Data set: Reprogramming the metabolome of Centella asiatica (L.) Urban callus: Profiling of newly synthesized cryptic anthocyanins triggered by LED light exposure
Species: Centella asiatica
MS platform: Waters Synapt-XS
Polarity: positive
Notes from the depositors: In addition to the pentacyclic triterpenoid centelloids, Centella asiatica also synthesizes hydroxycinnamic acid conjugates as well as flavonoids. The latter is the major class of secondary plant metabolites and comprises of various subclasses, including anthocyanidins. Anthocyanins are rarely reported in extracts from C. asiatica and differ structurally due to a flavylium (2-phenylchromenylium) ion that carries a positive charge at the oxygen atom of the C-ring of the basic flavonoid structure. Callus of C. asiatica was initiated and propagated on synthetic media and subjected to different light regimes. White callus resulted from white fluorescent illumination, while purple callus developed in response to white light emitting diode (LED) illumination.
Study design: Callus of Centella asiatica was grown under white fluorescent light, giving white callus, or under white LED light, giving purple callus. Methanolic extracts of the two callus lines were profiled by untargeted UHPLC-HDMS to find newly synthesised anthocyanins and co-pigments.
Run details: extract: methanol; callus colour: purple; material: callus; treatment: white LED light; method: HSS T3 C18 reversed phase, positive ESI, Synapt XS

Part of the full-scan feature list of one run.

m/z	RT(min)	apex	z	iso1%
249.204	14.03	3.5e2	-	-
227.220	14.03	2.9e2	-	-
242.303	14.03	2.2e2	-	-
267.293	14.03	2.0e2	-	-
359.268	14.04	3.5e2	-	-
342.135	14.05	2.4e2	-	-
709.554	14.06	2.1e2	-	-
229.162	14.06	2.6e2	-	-
284.357	14.06	2.7e2	-	-
158.110	14.07	2.2e2	-	-
342.134	14.08	2.8e2	-	-
267.289	14.08	2.3e2	-	-
224.146	14.08	2.2e2	-	-
354.316	14.08	4.6e2	-	-
709.539	14.08	2.2e2	-	-
283.292	14.08	2.0e2	-	-
224.153	14.08	2.8e2	-	-
229.159	14.08	2.6e2	-	-
165.129	14.10	4.8e2	-	-
319.250	14.10	2.2e2	-	-
217.125	14.10	2.0e2	-	-
174.144	14.10	3.2e2	-	-
342.126	14.10	2.6e2	-	-
199.197	14.10	2.4e2	-	-
612.429	14.11	2.6e2	-	-
311.248	14.11	3.8e2	-	-
333.232	14.11	2.8e2	-	-
709.532	14.12	2.2e2	-	-
337.261	14.13	2.7e2	-	-
342.133	14.14	2.9e2	-	-
267.293	14.14	2.6e2	-	-
283.288	14.14	2.4e2	-	-
788.557	14.15	2.4e2	1	42
337.133	14.15	2.3e2	-	-
541.308	14.16	2.7e2	-	-
332.310	14.17	4.7e2	-	-
242.306	14.17	2.9e2	-	-
281.272	14.17	2.2e2	-	-
267.289	14.18	2.1e2	-	-
360.279	14.18	3.6e2	-	-
207.143	14.18	2.0e2	-	-
709.541	14.18	3.0e2	1	39
319.248	14.18	2.0e2	-	-
575.551	14.19	7.2e2	-	-
229.163	14.19	3.2e2	-	-
319.254	14.20	2.1e2	-	-
199.197	14.21	2.5e2	-	-
599.554	14.21	2.2e2	1	43
283.292	14.21	2.1e2	-	-
709.559	14.22	2.5e2	-	-
456.304	14.24	2.9e2	-	-
702.428	14.24	2.5e2	-	-
450.344	14.24	2.4e2	-	-
226.237	14.24	2.2e2	-	-
337.302	14.24	2.1e2	-	-
599.544	14.24	2.0e2	-	-
355.316	14.25	2.9e2	-	-
358.401	14.26	3.2e2	-	-
229.160	14.26	2.6e2	-	-
281.272	14.26	2.3e2	-	-
297.267	14.27	2.9e2	-	-
225.155	14.27	2.4e2	-	-
319.251	14.27	2.1e2	-	-
166.113	14.27	3.2e2	-	-
563.294	14.27	2.0e2	1	34
557.285	14.28	2.5e2	-	-
229.165	14.28	2.2e2	-	-
290.111	14.28	2.0e2	-	-
508.435	14.28	3.8e2	1	41
530.415	14.29	4.0e2	1	27
576.550	14.29	2.4e2	-	-
342.130	14.29	2.4e2	-	-
354.316	14.29	4.9e2	-	-
267.290	14.29	2.8e2	-	-
277.241	14.30	2.3e2	-	-
337.267	14.30	3.1e2	-	-
174.145	14.30	2.5e2	-	-
552.457	14.30	2.1e2	-	-
337.300	14.30	2.1e2	-	-
478.338	14.31	7.0e2	-	-
194.135	14.32	2.0e2	-	-
281.271	14.32	2.5e2	-	-
319.250	14.32	2.3e2	-	-
576.568	14.33	2.5e2	-	-
199.196	14.33	2.2e2	-	-
224.150	14.33	3.4e2	-	-
599.567	14.33	2.9e2	-	-
230.158	14.33	2.7e2	-	-
709.543	14.34	2.9e2	-	-
342.134	14.35	3.5e2	-	-
280.122	14.35	3.2e2	-	-
293.235	14.35	2.7e2	-	-
319.255	14.35	2.2e2	-	-
165.130	14.36	4.6e2	-	-
158.111	14.36	2.0e2	-	-
224.146	14.37	2.4e2	-	-
225.157	14.37	1.9e2	-	-
283.286	14.37	2.6e2	-	-
342.131	14.37	2.5e2	-	-
709.529	14.37	3.0e2	-	-
